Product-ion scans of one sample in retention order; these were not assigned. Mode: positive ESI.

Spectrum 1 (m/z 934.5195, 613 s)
146.9826 90
164.9812 5
226.9207 7
321.1325 8
421.2321 12
479.2097 6
597.3756 6
603.4990 6
603.5496 11
604.5325 7
611.4996 6
614.5156 5
625.5063 32
626.4421 7
626.5190 12
627.5280 7
723.4863 27
749.4197 7
749.5150 54
750.4351 7
750.4908 17
750.5206 16
751.5353 7
782.5486 22
783.5853 8
796.2160 8
796.5856 8
798.5182 7
808.5008 34
808.5724 100
809.5880 44
810.5501 10
810.6038 30
812.6162 7
850.5533 8
931.3352 7

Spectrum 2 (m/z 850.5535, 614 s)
95.0922 3
146.9799 100
184.0623 6
226.9331 5
226.9601 4
441.2278 4
442.2359 4
467.2607 4
577.5219 24
578.5074 11
597.4772 6
599.3566 3
599.4997 42
600.4382 9
600.4979 24
601.5168 3
721.4912 7
723.3654 4
723.4954 49
724.2766 3
724.4868 22
725.4310 6
725.5135 10
780.5554 9
781.5397 6
782.3519 5
782.4366 9
782.4808 14
782.5648 92
783.3539 5
783.5645 44
784.4531 3
784.5850 18
785.5854 4
848.5447 5
848.6367 15

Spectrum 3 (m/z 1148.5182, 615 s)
146.9584 4
146.9834 6
184.0657 4
226.9467 4
240.9163 4
269.1235 4
398.2777 4
421.2322 5
625.4904 4
625.5350 5
749.4601 9
749.5040 12
750.4443 4
750.4773 4
750.5194 7
751.5254 6
781.5219 4
782.5641 7
782.5947 9
783.5680 10
784.4863 4
808.5817 100
809.4442 9
809.6046 41
810.4736 4
810.5736 24
811.5733 6
876.5775 12
877.5795 4
878.5942 4

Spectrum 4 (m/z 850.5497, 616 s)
146.8695 4
146.9789 85
164.9953 9
184.0749 4
216.9118 3
226.9473 6
265.2513 5
315.1653 3
352.9012 4
421.2116 3
467.2629 4
577.5146 30
578.5208 11
579.5287 5
599.3680 4
599.4962 47
600.5054 25
601.5178 6
602.5014 3
625.5374 3
665.4318 4
721.4813 8
723.3787 7
723.5029 57
724.4951 23
725.5145 6
780.5290 5
781.5583 8
782.5620 100
783.4144 5
783.5190 14
783.5761 45
784.5706 17
808.5774 3
848.6310 16
848.6572 17

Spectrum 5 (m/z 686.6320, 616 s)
291.0706 2
321.1440 2
421.2224 7
684.5847 3
686.6381 100

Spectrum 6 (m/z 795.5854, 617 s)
146.9825 30
164.9671 6
184.0721 100
421.2281 7
468.2697 5
589.5236 5
592.5314 4
599.5155 6
603.5307 7
613.5197 11
614.5093 5
625.4582 7
625.5046 10
626.4887 7
626.5297 10
655.4929 5
723.5051 12
724.4982 10
726.5571 5
735.5140 12
736.4871 5
736.5333 4
737.4946 11
738.4984 9
749.4692 11
749.5161 9
750.4995 13
782.4350 4
782.5623 33
783.5746 13
784.5880 5
786.5527 6
787.5803 12
792.5317 5
793.5002 4
793.5578 5

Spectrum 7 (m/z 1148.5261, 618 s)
146.9441 9
146.9773 8
184.0761 15
216.9217 7
226.9595 5
430.9242 5
603.5491 7
625.3766 4
625.5122 12
626.5319 5
628.5654 4
749.5062 11
750.5195 9
782.5766 13
783.4218 4
783.5793 12
806.5405 7
808.4016 5
808.5861 100
809.5837 43
810.5963 21
810.8812 4
811.5989 11
839.5319 6
876.4431 4
876.5703 15
877.5453 7

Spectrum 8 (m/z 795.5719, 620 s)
120.9977 5
146.9820 49
184.0245 5
184.0728 100
185.0812 11
226.9452 6
421.2238 5
599.4957 9
603.5405 8
611.4937 9
613.5212 12
614.5274 9
625.5133 16
626.4955 6
626.5339 11
723.4747 16
724.4907 6
735.4574 5
735.4952 9
736.4659 5
737.5089 8
739.5273 5
749.5122 27
750.4481 6
750.5121 11
780.5646 6
781.5499 5
782.5634 28
783.4987 7
783.5681 16
784.5495 5
786.5239 6
786.5960 11
787.6160 5
793.5303 6
795.5706 13

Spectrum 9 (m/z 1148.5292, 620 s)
146.9810 10
184.0684 8
226.9591 6
421.2394 4
600.4963 4
625.5136 7
626.4947 6
628.5195 4
749.5009 19
750.4886 8
752.4611 5
756.5511 5
757.4987 7
782.5663 11
783.5989 5
784.5824 4
808.3728 6
808.5742 100
809.4454 6
809.5826 65
810.5303 5
810.6028 30
811.6152 6
824.6664 4
867.5602 5
876.5019 4
876.5757 14
877.5760 8

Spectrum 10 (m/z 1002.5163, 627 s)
146.9799 45
167.9727 5
202.0122 6
226.9498 7
267.2589 5
421.2291 9
451.3430 5
524.3094 5
548.8928 6
604.5029 5
605.5046 5
625.3754 5
625.5131 22
626.5210 10
627.5162 5
714.9420 5
749.3823 7
749.5131 27
750.4413 7
782.5525 21
783.4573 5
783.5159 5
783.5571 11
783.6028 8
794.5724 6
796.5396 9
796.5790 8
798.5509 7
799.5174 8
808.5858 100
809.5944 46
810.5982 16
866.5080 7
867.5295 8
876.5146 5
877.5741 5

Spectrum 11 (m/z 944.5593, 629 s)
146.9803 36
164.9928 3
226.9465 3
263.2350 2
465.2497 2
603.5364 14
604.5399 5
605.5457 2
625.3638 2
625.5056 23
626.4333 2
626.5190 22
627.5215 4
749.5078 36
750.5167 18
751.4963 3
751.5454 3
752.5075 2
782.5574 2
808.4043 4
808.5845 100
809.4638 5
809.5941 41
810.4899 3
810.5886 20
811.6138 4
876.5818 3

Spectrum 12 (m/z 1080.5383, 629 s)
146.9791 9
226.9393 2
321.1503 4
362.9358 2
421.2319 45
422.2410 3
527.2748 2
603.5186 3
625.4315 4
625.5175 18
626.5131 9
749.5130 23
750.4596 4
750.5171 11
751.5057 4
782.4781 3
782.5508 7
783.5474 5
806.5944 2
808.3182 3
808.3867 3
808.4589 11
808.5819 100
809.4804 6
809.5786 47
810.4244 4
810.5054 4
810.5958 15
811.5850 6
836.6151 2
876.5161 2
876.5724 2
877.5179 3
877.5825 4

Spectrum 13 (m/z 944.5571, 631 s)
146.9813 44
164.9910 4
216.9198 2
226.9545 4
465.2384 2
603.5321 13
604.5110 5
604.5413 5
625.3330 2
625.4066 3
625.5163 29
626.5172 19
627.4551 2
627.5438 3
749.3687 3
749.5115 45
750.3980 4
750.5143 20
751.5204 5
808.3567 3
808.5803 100
809.5842 46
810.5104 3
810.5964 16
811.5913 6
876.5476 2

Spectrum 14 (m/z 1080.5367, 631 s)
146.9803 13
164.9930 2
176.0684 2
216.9152 2
226.9547 2
295.1169 2
321.1496 3
421.1757 5
421.2324 26
422.2212 4
423.2375 3
603.5361 4
625.5148 18
626.5361 9
627.5211 2
723.4655 3
749.5125 22
750.4824 4
750.5150 6
756.5669 2
782.5150 3
782.5688 5
808.4048 9
808.5830 100
809.5850 48
810.4962 6
810.6011 22
811.5905 5
812.6049 2
826.6899 3
837.6505 2
876.4323 3
876.4816 3
876.5685 10
877.5757 6
944.5420 3

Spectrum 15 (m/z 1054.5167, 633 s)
123.1023 5
146.9805 24
226.9374 7
294.9442 6
409.2188 5
421.2287 18
422.2310 12
467.2772 6
577.5307 9
599.4838 11
600.5007 11
625.5176 8
723.4844 23
724.4507 8
724.5079 22
725.4991 8
749.4560 8
749.5048 15
756.5518 6
780.4661 9
780.5369 7
781.5566 6
782.4375 12
782.5724 100
783.4258 6
783.5089 10
783.5674 25
784.5468 9
784.5849 25
785.5850 8
794.5398 7
808.5244 15
808.5925 32
809.5692 20
810.5906 10
850.5429 6

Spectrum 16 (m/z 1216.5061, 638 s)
146.9829 11
226.9494 12
421.2414 6
625.5019 7
723.5059 8
735.5261 5
749.5079 23
750.4419 6
750.5207 15
781.4331 8
782.5296 7
782.5955 9
783.5168 7
783.5808 9
806.4982 5
808.4000 5
808.4628 9
808.5856 100
809.5868 47
810.5317 7
810.5835 32
811.6039 5
876.5239 15
876.5747 20
877.5075 6
877.5665 21
878.6316 6
1213.2438 7

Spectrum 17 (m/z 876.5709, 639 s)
95.0841 3
146.9822 82
164.9928 7
216.9209 2
263.2240 2
465.2401 4
506.3673 2
524.3126 2
603.5346 18
604.5374 8
605.5120 2
605.5482 3
625.4138 7
625.5154 55
626.5151 18
627.5144 9
749.3266 3
749.5071 64
750.5118 26
751.5202 11
752.4994 2
752.5360 3
808.5810 100
809.5885 51
810.4975 4
810.5940 19
811.5668 3

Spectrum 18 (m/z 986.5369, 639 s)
146.9809 23
226.9543 10
239.2509 7
371.2350 6
421.1391 9
421.2299 70
422.2178 19
577.5340 11
587.5431 41
588.5165 9
588.5488 14
589.5640 8
599.4861 28
600.4811 8
626.5397 6
723.4657 22
723.5013 22
724.4766 12
725.4998 7
749.5084 9
750.5490 6
780.5304 17
781.5379 8
782.4155 6
782.5707 100
782.7146 8
783.3996 6
783.4653 7
783.5751 42
784.5707 11
808.5127 8
808.5728 18
809.5817 13
850.5084 7
851.5649 7
984.6789 6

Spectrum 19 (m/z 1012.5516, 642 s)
146.9598 5
146.9828 28
164.9935 3
226.9537 6
270.9789 3
421.2273 17
422.2416 3
528.3159 2
600.5128 3
603.5397 4
625.5080 17
626.5231 6
627.4900 3
627.5294 3
628.5165 2
669.5974 3
749.3437 3
749.4460 8
749.5068 43
750.5162 17
751.4484 2
751.5100 7
752.5281 3
782.5562 5
783.5718 2
808.3132 3
808.4329 7
808.5817 100
809.3607 3
809.4160 4
809.5851 58
810.5164 5
810.5932 15
811.5987 6
876.5677 4
877.5695 6

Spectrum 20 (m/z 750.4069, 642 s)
95.0897 2
120.9639 3
122.1087 3
138.9766 2
146.9695 3
184.0713 39
185.0766 6
226.9402 3
270.9541 3
270.9839 4
421.2345 9
422.2348 4
616.5560 6
654.3398 2
686.6400 13
687.6489 2
692.5023 2
693.3318 3
694.3338 4
695.3186 3
707.4909 4
708.4707 2
709.1929 5
709.3781 100
710.2420 8
710.2960 11
710.3815 46
711.0247 2
711.2481 5
711.3731 61
712.2929 3
712.3718 15
713.4044 2
727.3853 3
747.5277 4
750.4128 6

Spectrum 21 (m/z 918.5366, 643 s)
146.9557 8
146.9792 96
158.9574 7
164.9959 8
226.9512 12
265.2586 8
270.9817 8
421.2365 7
575.5040 11
577.5114 22
578.5208 11
597.4888 12
599.4959 33
600.5004 11
625.5094 7
723.3602 8
723.4177 8
723.4818 37
724.4507 12
724.5123 12
725.4842 8
725.5386 8
780.5212 7
781.5497 7
782.4105 10
782.5675 100
783.5624 69
784.5790 18
808.5682 14
809.5816 8
810.5117 6
850.5255 7
852.5786 6
852.6853 28
853.7010 14
915.7145 9

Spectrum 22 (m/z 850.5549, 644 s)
97.0999 3
146.9811 100
147.9718 3
158.9696 5
164.9945 6
165.9901 3
184.0758 5
210.0586 3
265.2521 3
312.0410 3
421.2110 3
421.2349 4
441.2153 4
467.2195 4
577.4604 4
577.5214 14
578.5121 7
578.5887 3
597.4239 4
599.4954 49
600.5073 19
625.5159 3
718.6630 4
723.4901 40
724.3439 3
724.4940 15
725.4834 5
780.5025 4
780.5500 9
781.5148 3
782.3605 4
782.5663 69
783.5728 26
784.4614 3
784.5745 13
808.5866 5

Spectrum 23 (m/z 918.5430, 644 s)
146.9807 98
164.9942 6
226.9519 12
265.1936 6
330.1319 5
421.2264 6
521.2496 5
526.3184 7
574.4993 5
577.4561 8
577.5182 21
578.5117 12
579.5085 5
599.4227 7
599.5087 28
600.4996 13
625.5251 5
675.5048 7
718.6516 5
723.4907 46
724.4899 18
725.4984 7
749.4287 7
780.5201 11
780.5677 9
782.3879 5
782.5652 100
783.5680 52
784.5187 6
784.5768 16
808.4805 7
808.5939 7
809.5793 10
852.5841 7
852.6882 34
853.6937 22

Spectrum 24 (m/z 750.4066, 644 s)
137.1131 3
146.9793 3
184.0734 59
185.0782 6
226.9486 4
250.1875 3
270.9571 5
321.1355 5
421.2192 17
422.2309 6
480.3094 3
569.4647 3
591.5413 3
616.5468 6
617.5643 6
686.5673 5
686.6466 13
694.3604 3
695.3069 3
695.3551 4
709.1576 4
709.2050 4
709.3791 100
710.1472 4
710.2615 5
710.3832 49
711.1832 3
711.2726 7
711.3846 40
712.3719 9
748.5869 4

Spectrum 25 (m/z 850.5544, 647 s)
146.9833 94
147.0300 5
158.9582 6
164.9931 7
203.0496 5
226.9496 4
239.2143 5
239.2466 7
468.2424 6
478.3303 5
577.4365 6
577.5157 29
578.5188 17
597.4072 7
599.4208 13
599.4944 54
600.5032 31
601.4862 6
675.6355 5
718.6636 5
721.4570 8
722.4998 4
723.3716 9
723.4940 78
724.4193 11
724.4842 38
725.4808 7
779.1281 4
780.5710 8
781.5016 5
781.5867 8
782.4022 6
782.5693 100
783.5646 63
784.5416 19
784.6054 10

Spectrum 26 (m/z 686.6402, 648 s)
134.9973 5
421.2407 13
494.2968 6
616.5159 5
616.5831 5
683.7166 4
684.4763 5
686.6403 100

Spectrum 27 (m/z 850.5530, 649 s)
146.9810 97
147.9894 3
158.9572 4
164.9782 4
226.9534 3
246.0170 3
450.9559 3
453.1865 4
467.2414 7
468.2776 4
504.3505 3
526.3247 3
575.5074 4
577.4525 10
577.5193 28
578.5217 8
597.4839 6
599.4393 17
599.4998 47
600.5045 29
601.5066 5
721.4786 4
723.4932 56
724.3716 4
724.4950 27
725.5126 10
749.5037 3
780.5427 8
782.4099 10
782.5689 100
783.4943 10
783.5754 62
784.5144 4
784.5753 13
793.6120 3
808.5778 3

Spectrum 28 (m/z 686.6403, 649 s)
107.1271 4
210.0624 5
226.9489 4
299.0952 5
307.1572 5
321.1377 6
359.1404 6
421.2165 8
421.2377 10
478.9174 5
617.5677 6
686.6423 100

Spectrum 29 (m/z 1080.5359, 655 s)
146.9808 14
166.9299 2
362.9133 3
421.2308 14
566.8461 2
599.4883 4
603.5394 3
625.4266 4
625.4606 4
625.5189 11
626.5143 7
627.5128 2
749.3489 2
749.4100 3
749.5067 25
750.4334 3
750.5211 15
751.5020 4
780.5531 3
782.5706 6
783.5521 2
808.3220 4
808.5816 100
809.4041 3
809.5065 16
809.5921 57
810.5991 18
811.5914 9
876.5087 2
876.5657 7
877.5942 2
878.5743 2
1077.2723 12
1077.3473 4
1078.2655 19

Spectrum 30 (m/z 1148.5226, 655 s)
146.9811 9
184.0739 4
226.8888 4
226.9573 4
541.1203 10
581.0980 11
581.1397 6
625.5118 6
626.5122 4
657.1341 5
747.4945 5
749.5157 14
750.4844 6
750.5261 7
751.5322 5
757.5527 5
782.4903 7
782.5695 11
783.5522 6
783.6118 4
786.6041 4
806.5538 4
808.3829 6
808.4608 13
808.5853 100
809.4964 10
809.5925 70
810.5063 4
810.5792 24
811.6047 5
876.5129 11
876.5778 23
877.5604 8
877.6088 6
878.5510 5
1078.2458 8

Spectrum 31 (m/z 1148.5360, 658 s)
163.0161 3
184.0710 4
226.9573 3
227.9545 3
396.9019 3
421.2400 4
692.1512 3
749.5005 5
750.5235 4
782.5772 6
808.4803 11
808.5923 100
809.4201 3
809.4688 5
809.5079 7
809.5998 33
810.4860 3
810.5458 6
810.6042 13
811.6136 4
850.5354 3
876.5776 24
877.4498 5
877.5320 8
877.5841 8
878.5626 4
944.5730 5

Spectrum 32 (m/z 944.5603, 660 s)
146.9815 44
164.9963 4
603.4638 3
603.5339 12
604.4831 3
604.5418 5
625.5190 34
626.5222 18
627.5261 6
749.3479 3
749.5113 37
750.3757 2
750.4344 4
750.5050 13
751.5214 6
806.5474 3
808.4078 5
808.5834 100
809.4571 4
809.5916 44
810.5938 22
811.5624 2
811.6169 4
876.5788 2

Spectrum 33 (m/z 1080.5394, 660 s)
134.9763 3
146.9830 17
153.1608 2
342.0049 2
404.9152 4
421.2303 10
603.5128 3
603.5520 3
625.5134 15
626.5217 9
749.4009 6
749.5095 21
750.3707 2
750.4167 3
750.4982 6
750.5365 10
751.5115 3
752.5133 3
782.5135 3
782.5698 5
808.3204 3
808.5805 100
808.7390 2
809.4033 3
809.4460 5
809.5886 51
810.3960 2
810.5128 7
810.5956 19
811.5157 4
811.6017 6
876.5584 6
877.5484 5
877.5983 5

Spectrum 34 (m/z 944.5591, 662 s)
146.9805 52
147.9858 4
164.9908 4
465.2379 3
506.3675 2
603.4896 6
603.5316 20
604.5284 7
605.5142 2
625.3793 3
625.5115 37
626.4297 2
626.5093 17
627.4752 2
627.5249 5
749.3421 2
749.5049 42
750.5174 17
751.4240 3
751.5193 7
752.5294 2
782.5733 2
808.2946 2
808.3597 3
808.4336 7
808.5784 100
809.5820 40
810.5829 21
811.5901 7
876.5861 3

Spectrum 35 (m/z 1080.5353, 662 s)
146.9805 14
164.9985 2
188.0027 2
226.9467 3
270.9869 2
356.0678 2
421.2226 10
430.8998 2
603.4879 2
603.5351 3
604.5327 2
625.4477 2
625.5096 12
626.5189 7
627.4957 3
749.3828 2
749.5142 20
750.5127 9
751.4882 4
751.5319 7
782.5441 2
782.5717 2
806.5160 3
808.3005 5
808.3845 5
808.4305 8
808.5752 100
809.5845 49
810.4114 2
810.5662 19
811.5646 3
811.5909 4
876.5339 6
877.5825 3
1003.5208 2
1078.2880 4

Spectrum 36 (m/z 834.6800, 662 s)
98.9917 7
146.9801 53
184.0705 40
185.0729 6
187.1500 6
226.8990 6
226.9376 7
270.9849 6
315.0101 6
328.9463 6
338.9674 6
341.2791 5
356.1204 5
421.2247 10
494.2779 7
558.8874 6
629.5403 6
630.5423 6
649.3795 7
649.5113 17
650.5232 21
651.5403 10
652.5292 13
652.5992 10
653.5468 13
654.4438 12
711.4585 7
773.5189 12
774.5082 6
775.5236 10
776.5334 8
776.6196 5
777.5145 7
777.5906 6
832.5761 18
834.6697 100

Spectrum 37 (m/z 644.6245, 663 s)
158.9625 7
176.0647 6
222.9771 6
273.9266 6
644.6306 100

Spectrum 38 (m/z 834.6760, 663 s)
121.1007 4
146.9788 54
173.1127 4
184.0729 59
185.0794 10
226.9132 6
226.9506 14
282.2461 4
303.2967 5
362.8844 6
368.9324 4
421.1994 4
421.2399 7
494.2337 5
587.4935 6
627.5353 6
629.5734 5
630.5153 5
647.5043 5
649.5112 18
650.5090 5
651.5286 11
652.5558 5
652.6135 4
653.5358 9
654.6003 5
711.4854 8
770.5327 12
773.4799 7
776.5957 4
777.5930 4
778.5779 4
808.5567 5
832.4752 4
832.5848 11
834.6736 100

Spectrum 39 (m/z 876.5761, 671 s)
146.9809 78
147.9873 3
164.9883 5
465.2339 3
603.4375 3
603.5381 18
604.5346 6
605.5435 5
625.5157 51
626.5240 23
627.5273 7
628.5327 2
749.5112 49
750.4449 6
750.5178 25
751.4207 2
751.5259 8
752.5211 4
808.3259 2
808.5872 100
809.4347 3
809.5951 50
810.5956 17
811.6079 4

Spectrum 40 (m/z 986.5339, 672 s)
131.0055 5
146.9839 37
158.9478 7
158.9693 8
226.9579 17
421.2315 8
448.9038 5
526.3328 5
597.4815 7
599.4423 6
599.5145 22
600.4996 9
625.5195 9
711.5526 5
723.4928 33
724.5060 13
725.5031 6
749.5024 7
750.5138 5
780.3899 6
780.5599 12
781.5115 5
781.5572 14
782.4017 6
782.5659 100
783.5764 61
784.4638 8
784.5389 13
784.5970 20
808.5584 14
808.5899 15
809.6187 13
850.5086 7
850.5880 11
850.6711 13
851.6504 11

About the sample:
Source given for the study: animalia
MS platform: maXis
Preparation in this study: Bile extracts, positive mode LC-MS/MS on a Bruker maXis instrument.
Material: bile
Method: positive mode LC-MS/MS, maXis
Title: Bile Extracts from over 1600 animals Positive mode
